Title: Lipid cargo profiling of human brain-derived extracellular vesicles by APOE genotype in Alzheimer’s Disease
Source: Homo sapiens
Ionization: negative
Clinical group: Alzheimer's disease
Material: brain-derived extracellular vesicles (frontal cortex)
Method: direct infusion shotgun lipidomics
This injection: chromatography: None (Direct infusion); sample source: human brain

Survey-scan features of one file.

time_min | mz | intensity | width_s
3.31 | 809.938 | 4.7e5 | 4
3.31 | 992.924 | 4.6e5 | 4
3.31 | 625.944 | 4.5e5 | 2
3.31 | 626.951 | 4.3e5 | 4
3.31 | 991.918 | 4.0e5 | 2
3.31 | 808.931 | 3.7e5 | 4
3.31 | 936.940 | 3.3e5 | 5
3.31 | 876.431 | 3.2e5 | 2
3.31 | 617.947 | 3.2e5 | 2
3.31 | 743.442 | 3.2e5 | 2
3.31 | 584.952 | 3.1e5 | 3
3.31 | 693.445 | 3.1e5 | 4
3.31 | 660.449 | 3.1e5 | 2
3.31 | 758.934 | 3.1e5 | 2
3.31 | 941.921 | 3.1e5 | 3
3.31 | 793.439 | 2.9e5 | 2
3.31 | 667.945 | 2.9e5 | 4
3.31 | 710.446 | 2.9e5 | 2
3.31 | 610.452 | 2.9e5 | 5
3.31 | 560.455 | 2.8e5 | 4
3.31 | 826.435 | 2.8e5 | 2
3.31 | 776.437 | 2.8e5 | 2
3.31 | 725.494 | 2.8e5 | 4
3.31 | 643.448 | 2.7e5 | 4
3.31 | 970.942 | 2.7e5 | 4
3.31 | 575.947 | 2.7e5 | 2
3.31 | 976.425 | 2.7e5 | 3
3.31 | 926.428 | 2.7e5 | 2
3.31 | 959.424 | 2.6e5 | 2
3.31 | 891.925 | 2.5e5 | 4
3.31 | 859.430 | 2.4e5 | 2
3.31 | 726.441 | 2.4e5 | 6
3.31 | 810.440 | 2.3e5 | 3
3.31 | 843.436 | 2.3e5 | 4
3.31 | 909.427 | 2.2e5 | 2
3.31 | 767.939 | 2.2e5 | 2
3.31 | 567.950 | 2.2e5 | 5
3.31 | 580.964 | 2.2e5 | 4
3.31 | 717.942 | 2.2e5 | 4
3.31 | 634.949 | 2.1e5 | 5
3.31 | 893.432 | 2.1e5 | 4
3.31 | 593.451 | 2.0e5 | 5
3.31 | 817.936 | 2.0e5 | 4
3.31 | 684.945 | 1.9e5 | 4
3.31 | 641.949 | 1.9e5 | 4
3.31 | 724.989 | 1.9e5 | 5
3.31 | 608.953 | 1.8e5 | 4
3.31 | 558.955 | 1.8e5 | 4
3.31 | 690.945 | 1.7e5 | 5
3.31 | 911.892 | 1.7e5 | 3
3.31 | 868.952 | 1.7e5 | 4
3.31 | 841.931 | 1.7e5 | 2
3.31 | 800.934 | 1.7e5 | 4
3.31 | 778.903 | 1.7e5 | 4
3.31 | 760.443 | 1.7e5 | 3
3.31 | 990.926 | 1.6e5 | 4
3.31 | 700.941 | 1.6e5 | 7
3.31 | 676.443 | 1.6e5 | 4
3.31 | 993.426 | 1.6e5 | 4
3.31 | 691.946 | 1.6e5 | 4
3.31 | 968.945 | 1.5e5 | 3
3.31 | 551.956 | 1.5e5 | 5
3.31 | 680.958 | 1.5e5 | 4
3.31 | 790.940 | 1.5e5 | 2
3.31 | 624.954 | 1.5e5 | 7
3.31 | 961.889 | 1.5e5 | 4
3.31 | 590.952 | 1.5e5 | 4
3.31 | 950.924 | 1.4e5 | 4
3.31 | 934.945 | 1.4e5 | 2
3.31 | 770.953 | 1.4e5 | 7
3.31 | 577.456 | 1.4e5 | 8
3.31 | 791.940 | 1.4e5 | 6
3.31 | 750.937 | 1.4e5 | 4
3.45 | 774.529 | 3.8e5 | 3
3.45 | 775.550 | 3.4e5 | 5
3.45 | 725.494 | 3.0e5 | 3
3.45 | 630.541 | 2.5e5 | 6
3.45 | 888.569 | 2.5e5 | 3
3.45 | 713.494 | 2.3e5 | 4
3.45 | 905.659 | 2.3e5 | 5
3.45 | 693.471 | 2.2e5 | 3
3.45 | 791.558 | 2.2e5 | 5
3.45 | 712.487 | 2.1e5 | 3
3.45 | 803.564 | 2.0e5 | 5
3.45 | 802.524 | 2.0e5 | 3
3.45 | 806.533 | 1.9e5 | 3
3.45 | 640.347 | 1.7e5 | 3
3.45 | 727.509 | 1.7e5 | 4
3.45 | 913.582 | 1.7e5 | 3
3.45 | 918.663 | 1.6e5 | 6
3.45 | 833.519 | 1.6e5 | 3
3.45 | 822.529 | 1.6e5 | 4
3.45 | 674.485 | 1.5e5 | 4
3.45 | 745.503 | 1.5e5 | 5
3.45 | 859.534 | 1.4e5 | 5
3.46 | 836.538 | 1.1e6 | 5
3.46 | 684.607 | 2.8e5 | 10
3.46 | 696.607 | 2.2e5 | 11
3.46 | 900.625 | 2.1e5 | 4
3.46 | 879.608 | 2.1e5 | 5
3.46 | 910.554 | 1.8e5 | 4
3.46 | 872.676 | 1.8e5 | 8
3.46 | 835.627 | 1.7e5 | 5
3.46 | 930.636 | 1.5e5 | 5
3.46 | 724.989 | 1.5e5 | 8
3.59 | 685.592 | 1.8e5 | 9
3.59 | 786.568 | 1.6e5 | 7
